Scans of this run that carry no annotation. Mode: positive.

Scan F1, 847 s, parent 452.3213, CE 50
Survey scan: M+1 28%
peak_mz  int
228.4357  0.715
228.4054  1.000
197.0009  0.327
161.5929  0.330
142.1446  0.290
139.6635  0.304
108.6927  0.323
63.2683  0.319
60.2630  0.310

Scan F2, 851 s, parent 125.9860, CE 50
peak_mz  int
98.0609  1.000
91.9326  0.623
84.9596  0.748

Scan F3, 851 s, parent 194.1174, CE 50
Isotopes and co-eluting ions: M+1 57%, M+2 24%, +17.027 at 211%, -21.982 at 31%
peak_mz  int
187.8187  0.313
148.1127  0.418
135.0444  1.000
107.0490  0.413

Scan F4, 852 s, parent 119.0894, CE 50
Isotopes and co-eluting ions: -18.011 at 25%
peak_mz  int
103.0548  0.297
73.0840  1.000
72.0807  0.293
49.1756  0.308

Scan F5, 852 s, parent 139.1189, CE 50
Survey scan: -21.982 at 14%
peak_mz  int
139.1228  1.000
70.0645  0.833
69.0683  0.751
54.0829  0.686

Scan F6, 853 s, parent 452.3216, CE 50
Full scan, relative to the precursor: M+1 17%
peak_mz  int
374.8734  0.299
228.4345  0.390
228.4082  1.000
122.4488  0.339
85.3027  0.335
70.6715  0.313
55.3526  0.298

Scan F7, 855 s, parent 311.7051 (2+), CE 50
peak_mz  int
238.4243  0.106
228.4175  1.000
226.0096  0.120
147.1131  0.139
111.8434  0.112
110.0716  0.137
84.0807  0.230
70.0650  0.130
67.0150  0.132

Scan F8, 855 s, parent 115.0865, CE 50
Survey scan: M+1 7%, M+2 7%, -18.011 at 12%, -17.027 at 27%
peak_mz  int
115.0868  0.063
70.0650  1.000

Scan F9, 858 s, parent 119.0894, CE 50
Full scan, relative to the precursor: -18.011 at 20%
peak_mz  int
119.0896  0.427
79.6764  0.264
77.9215  0.286
77.8252  0.308
73.0841  1.000
65.5698  0.310
65.3831  0.293
47.5790  0.296

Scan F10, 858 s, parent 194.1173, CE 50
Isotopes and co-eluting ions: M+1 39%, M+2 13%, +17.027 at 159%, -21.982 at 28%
peak_mz  int
148.1131  0.345
135.0442  1.000
107.0492  0.362
62.0509  0.283
58.0651  0.388

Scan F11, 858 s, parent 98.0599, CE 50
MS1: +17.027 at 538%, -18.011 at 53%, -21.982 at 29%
peak_mz  int
98.0600  0.409
70.0650  1.000

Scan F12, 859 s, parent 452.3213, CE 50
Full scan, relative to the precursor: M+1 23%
peak_mz  int
297.8743  0.319
248.9109  0.333
228.4055  1.000
158.6129  0.285
151.6794  0.292
147.2909  0.302
108.7870  0.283
53.3149  0.280

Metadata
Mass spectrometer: Thermo Orbitrap Exploris 240
Run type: blank
Run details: material: Bacterial cells
Title: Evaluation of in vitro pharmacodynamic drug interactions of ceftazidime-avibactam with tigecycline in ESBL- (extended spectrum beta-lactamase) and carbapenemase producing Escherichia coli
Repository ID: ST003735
